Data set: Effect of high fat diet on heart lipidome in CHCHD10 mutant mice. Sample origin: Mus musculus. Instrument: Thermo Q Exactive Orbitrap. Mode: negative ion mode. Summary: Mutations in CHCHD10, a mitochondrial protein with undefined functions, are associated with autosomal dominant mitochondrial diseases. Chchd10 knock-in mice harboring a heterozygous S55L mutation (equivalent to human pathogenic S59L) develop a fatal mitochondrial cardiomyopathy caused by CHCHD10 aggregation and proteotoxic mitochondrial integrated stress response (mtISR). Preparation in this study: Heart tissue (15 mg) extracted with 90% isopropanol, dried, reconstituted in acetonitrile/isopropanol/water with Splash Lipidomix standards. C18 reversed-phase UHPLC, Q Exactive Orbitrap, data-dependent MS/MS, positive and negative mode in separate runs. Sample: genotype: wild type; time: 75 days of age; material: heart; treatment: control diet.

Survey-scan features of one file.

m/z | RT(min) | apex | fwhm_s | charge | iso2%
606.074 | 1.84 | 5.1e6 | 6 | - | -
586.096 | 1.84 | 3.9e6 | 6 | 1 | 5
303.033 | 1.84 | 3.5e6 | 6 | 1 | 7
519.052 | 1.84 | 1.8e6 | 4 | - | -
485.102 | 1.84 | 1.4e6 | 5 | 1 | 12
536.115 | 1.84 | 1.2e6 | 5 | 1 | -
695.085 | 1.84 | 1.0e6 | 5 | 1 | -
324.087 | 1.84 | 1.0e6 | 5 | - | -
784.151 | 1.84 | 9.7e5 | 6 | 1 | 10
694.103 | 1.84 | 9.1e5 | 5 | - | -
325.015 | 1.84 | 6.8e5 | 8 | 1 | -
608.077 | 1.84 | 6.7e5 | 6 | 1 | -
283.061 | 1.84 | 6.4e5 | 5 | - | -
347.040 | 1.86 | 1.5e7 | 6 | 1 | 2
346.056 | 1.86 | 6.5e6 | 7 | 1 | -
259.023 | 1.86 | 3.8e6 | 16 | 1 | 2
245.043 | 1.86 | 3.0e6 | 5 | 1 | -
330.047 | 1.88 | 4.6e6 | 7 | 1 | 2
549.168 | 1.88 | 1.9e6 | 5 | 1 | -
369.022 | 1.90 | 1.1e6 | 7 | 1 | -
309.113 | 1.90 | 9.3e5 | 8 | 1 | -
228.052 | 1.92 | 3.6e6 | 7 | 1 | -
384.996 | 1.92 | 1.3e6 | 8 | 1 | -
213.049 | 1.92 | 9.7e5 | 7 | - | -
387.115 | 1.92 | 6.7e5 | 8 | - | -
377.086 | 1.94 | 2.1e6 | 7 | 1 | 29
292.059 | 1.94 | 2.0e6 | 7 | 1 | -
277.059 | 1.96 | 1.2e6 | 8 | - | -
308.033 | 1.96 | 1.2e6 | 7 | - | -
259.982 | 1.96 | 8.0e5 | 6 | - | -
275.956 | 1.96 | 7.9e5 | 7 | - | -
208.985 | 1.96 | 7.5e5 | 7 | - | -
286.061 | 1.96 | 6.9e5 | 10 | - | -
325.126 | 1.96 | 6.1e5 | 7 | - | -
224.959 | 1.96 | 6.0e5 | 7 | - | -
286.978 | 1.98 | 1.2e7 | 7 | 1 | 12
271.004 | 1.98 | 1.0e7 | 6 | 1 | 8
215.033 | 1.98 | 3.1e6 | 8 | 1 | 33
466.124 | 1.98 | 2.1e6 | 8 | 1 | -
303.050 | 1.98 | 1.9e6 | 7 | 1 | 32
433.975 | 1.98 | 1.8e6 | 6 | - | -
293.033 | 1.98 | 1.6e6 | 8 | - | -
596.946 | 1.98 | 1.6e6 | 6 | - | -
449.949 | 1.98 | 1.2e6 | 6 | - | -
293.043 | 1.98 | 9.7e5 | 7 | - | -
612.920 | 1.98 | 9.5e5 | 6 | - | -
580.972 | 1.98 | 9.5e5 | 6 | - | -
507.907 | 1.98 | 9.2e5 | 5 | 1 | 61
207.969 | 1.98 | 8.5e5 | 8 | - | -
304.071 | 1.98 | 8.3e5 | 8 | - | -
510.011 | 1.98 | 8.2e5 | 8 | 1 | -
421.994 | 1.98 | 8.0e5 | 8 | - | -
418.001 | 1.98 | 7.9e5 | 6 | - | -
357.089 | 1.98 | 7.2e5 | 10 | - | -
330.999 | 1.98 | 7.2e5 | 7 | - | -
267.074 | 2.00 | 3.5e7 | 9 | 1 | 1
381.067 | 2.00 | 5.0e6 | 6 | 1 | -
392.089 | 2.00 | 4.2e6 | 8 | 1 | 3
249.022 | 2.00 | 3.6e6 | 7 | 1 | 9
293.049 | 2.00 | 2.6e6 | 7 | 1 | -
430.044 | 2.00 | 2.5e6 | 7 | 1 | 12
414.070 | 2.00 | 1.4e6 | 7 | 1 | -
472.055 | 2.00 | 1.4e6 | 9 | 1 | -
558.990 | 2.00 | 1.3e6 | 6 | 1 | 31
574.964 | 2.00 | 1.2e6 | 6 | - | -
537.008 | 2.00 | 1.2e6 | 6 | 1 | 28
335.061 | 2.00 | 1.1e6 | 8 | 1 | -
309.017 | 2.00 | 1.1e6 | 8 | - | -
341.006 | 2.00 | 7.0e5 | 7 | - | -
384.037 | 2.00 | 6.8e5 | 9 | - | -
521.034 | 2.00 | 6.2e5 | 6 | - | -
357.055 | 2.01 | 1.1e7 | 6 | 1 | 2
368.077 | 2.01 | 6.3e6 | 8 | 1 | 5
279.039 | 2.01 | 4.0e6 | 8 | 1 | 35
380.083 | 2.01 | 2.7e6 | 6 | 1 | -
302.066 | 2.01 | 1.4e6 | 8 | 1 | 38
351.035 | 2.01 | 1.2e6 | 8 | 1 | -
306.058 | 2.01 | 6.4e5 | 7 | - | -
305.013 | 2.03 | 2.5e6 | 6 | 1 | -
243.062 | 2.03 | 2.1e6 | 8 | 1 | -
312.095 | 2.03 | 1.5e6 | 8 | - | -
289.068 | 2.03 | 7.0e5 | 8 | 1 | -
226.997 | 2.05 | 1.2e6 | 9 | 1 | 36
287.002 | 2.05 | 7.6e5 | 7 | - | -
333.094 | 2.07 | 1.6e6 | 7 | 1 | -
269.088 | 2.09 | 8.5e5 | 12 | 1 | -
277.074 | 2.11 | 1.5e6 | 8 | 1 | 1
218.104 | 2.11 | 1.3e6 | 7 | 1 | -
217.012 | 2.11 | 6.4e5 | 7 | 1 | 6
242.177 | 2.59 | 1.2e6 | 10 | 1 | 1
374.245 | 3.28 | 4.3e6 | 9 | 1 | 3
420.251 | 3.28 | 2.6e6 | 9 | 1 | 4
437.241 | 3.28 | 1.5e6 | 9 | 1 | 4
410.222 | 3.28 | 1.1e6 | 8 | 1 | 32
297.153 | 3.91 | 1.7e6 | 16 | 1 | 5
265.148 | 3.93 | 6.6e5 | 9 | 1 | 5
568.269 | 4.30 | 1.4e6 | 10 | 1 | 6
619.289 | 4.44 | 1.3e7 | 8 | 1 | 8
311.169 | 4.50 | 5.0e6 | 13 | 1 | 4
595.290 | 4.56 | 1.6e6 | 10 | 1 | 7
507.273 | 4.97 | 1.5e6 | 8 | 1 | 6
612.331 | 5.01 | 3.7e7 | 8 | 1 | 7
621.305 | 5.01 | 1.6e6 | 8 | 1 | 9
629.321 | 5.01 | 1.2e6 | 8 | 1 | 9
1179.663 | 5.01 | 8.7e5 | 6 | 1 | 29
552.309 | 5.01 | 8.4e5 | 8 | 1 | 9
602.303 | 5.01 | 7.6e5 | 9 | 1 | 35
664.303 | 5.01 | 7.6e5 | 8 | 1 | 10
680.318 | 5.03 | 1.9e6 | 9 | 1 | 8
325.184 | 5.17 | 5.7e6 | 14 | 1 | 5
507.273 | 5.21 | 1.6e6 | 7 | 1 | 4
524.278 | 5.23 | 5.7e7 | 8 | 1 | 5
588.331 | 5.23 | 2.0e7 | 8 | 1 | 7
1049.564 | 5.23 | 1.5e6 | 7 | 1 | 21
1067.611 | 5.23 | 1.4e6 | 6 | 1 | 22
656.318 | 5.23 | 8.8e5 | 8 | 1 | 8
592.266 | 5.25 | 2.1e6 | 9 | 1 | 7
609.257 | 5.25 | 9.5e5 | 8 | 1 | 4
538.315 | 5.26 | 1.9e6 | 12 | 1 | 6
632.318 | 5.34 | 1.0e6 | 7 | 1 | 9
581.321 | 5.34 | 7.0e5 | 7 | 1 | 6
564.331 | 5.36 | 1.8e7 | 7 | 1 | 7
1043.611 | 5.38 | 5.9e5 | 9 | 1 | 16
614.347 | 5.40 | 2.6e6 | 8 | 1 | 8
500.278 | 5.44 | 1.3e7 | 7 | 1 | 5
552.273 | 5.46 | 2.2e6 | 7 | 1 | 8
450.263 | 5.46 | 9.1e5 | 8 | 1 | 3
568.266 | 5.46 | 7.2e5 | 8 | 1 | -
571.289 | 5.54 | 1.8e6 | 8 | 1 | 7
564.331 | 5.56 | 2.0e7 | 8 | 1 | 6
476.278 | 5.56 | 3.7e6 | 7 | 1 | 5
319.228 | 5.56 | 2.4e6 | 7 | 1 | 3
632.318 | 5.56 | 1.5e6 | 8 | 1 | 7
581.321 | 5.56 | 8.8e5 | 8 | 1 | 6
504.310 | 5.56 | 7.2e5 | 8 | 1 | 7
526.294 | 5.58 | 1.3e6 | 7 | 1 | -
339.200 | 5.65 | 4.3e6 | 12 | 1 | 5
590.347 | 5.67 | 2.0e6 | 7 | 1 | 7
614.347 | 5.69 | 4.4e6 | 7 | 1 | 8
597.305 | 5.69 | 2.3e6 | 7 | 1 | 7
476.278 | 5.73 | 4.5e6 | 7 | 1 | 4
509.288 | 5.73 | 2.8e6 | 8 | 1 | 5
483.273 | 5.79 | 7.4e6 | 8 | 1 | 5
526.294 | 5.89 | 6.1e6 | 7 | 1 | 6
594.282 | 5.89 | 6.0e5 | 7 | 1 | 6
540.331 | 5.93 | 6.0e6 | 8 | 1 | 6
616.363 | 6.01 | 7.5e5 | 8 | 1 | 7
573.390 | 6.07 | 1.3e6 | 8 | - | -
634.334 | 6.09 | 1.5e6 | 7 | 1 | 8
583.336 | 6.09 | 8.3e5 | 7 | 1 | 5
566.346 | 6.11 | 1.9e7 | 8 | 1 | 6
1061.679 | 6.13 | 1.2e6 | 7 | 1 | 20
460.283 | 6.15 | 8.1e5 | 7 | 1 | -
540.331 | 6.16 | 9.9e7 | 8 | 1 | 6
1035.663 | 6.16 | 5.5e6 | 7 | 1 | 20
480.309 | 6.16 | 4.3e6 | 8 | 1 | 4
452.278 | 6.16 | 8.0e5 | 7 | 1 | -
1530.994 | 6.16 | 7.0e5 | 6 | 1 | 50
592.303 | 6.16 | 6.9e5 | 9 | 1 | -
608.318 | 6.18 | 3.7e6 | 10 | 1 | 6
557.320 | 6.18 | 2.3e6 | 10 | 1 | 6
530.302 | 6.18 | 1.4e6 | 9 | 1 | 32
1103.650 | 6.18 | 1.3e6 | 8 | 1 | 17
1052.653 | 6.18 | 6.8e5 | 8 | 1 | 18
528.310 | 6.20 | 9.0e5 | 8 | 1 | -
676.305 | 6.20 | 7.0e5 | 12 | 1 | -
1068.723 | 6.26 | 9.8e5 | 7 | 1 | 17
573.390 | 6.30 | 2.8e7 | 9 | 1 | 6
485.338 | 6.30 | 5.0e6 | 7 | 1 | 5
572.384 | 6.30 | 1.9e6 | 8 | - | -
641.378 | 6.30 | 1.5e6 | 9 | 1 | 8
513.369 | 6.30 | 1.0e6 | 7 | 1 | 6
590.380 | 6.30 | 9.9e5 | 9 | 1 | 7
1094.738 | 6.30 | 6.9e5 | 7 | 1 | 17
566.346 | 6.32 | 1.9e7 | 8 | 1 | 7
506.325 | 6.32 | 7.1e5 | 8 | 1 | 11
583.336 | 6.32 | 7.0e5 | 9 | 1 | -
634.334 | 6.34 | 1.1e6 | 9 | 1 | 9
452.278 | 6.38 | 1.6e7 | 8 | 1 | 4
520.266 | 6.40 | 1.3e6 | 7 | 1 | 4
485.338 | 6.51 | 3.7e7 | 8 | 1 | 4
553.325 | 6.51 | 2.4e6 | 9 | 1 | 5
484.332 | 6.51 | 2.2e6 | 8 | - | -
971.683 | 6.51 | 1.5e6 | 7 | 1 | 14
570.316 | 6.51 | 1.1e6 | 9 | 1 | 5
993.665 | 6.51 | 6.4e5 | 7 | 1 | 18
447.092 | 6.51 | 6.0e5 | 7 | 1 | 12
964.638 | 6.53 | 1.2e6 | 7 | 1 | 16
986.621 | 6.53 | 6.0e5 | 7 | 1 | 14
478.294 | 6.55 | 2.0e7 | 9 | 1 | 4
546.281 | 6.55 | 1.4e6 | 10 | 1 | 2
599.320 | 6.61 | 2.5e7 | 7 | 1 | 7
524.336 | 6.61 | 3.5e6 | 8 | 1 | 5
667.308 | 6.63 | 1.2e6 | 8 | 1 | 8
698.287 | 6.69 | 1.3e6 | 8 | 1 | 9
524.300 | 6.69 | 1.3e6 | 9 | 1 | 5
554.347 | 6.79 | 8.3e5 | 10 | 1 | 6
436.284 | 6.91 | 8.8e6 | 8 | 1 | 4
511.304 | 6.91 | 1.8e6 | 8 | 1 | 6
504.271 | 6.91 | 9.8e5 | 10 | 1 | 6
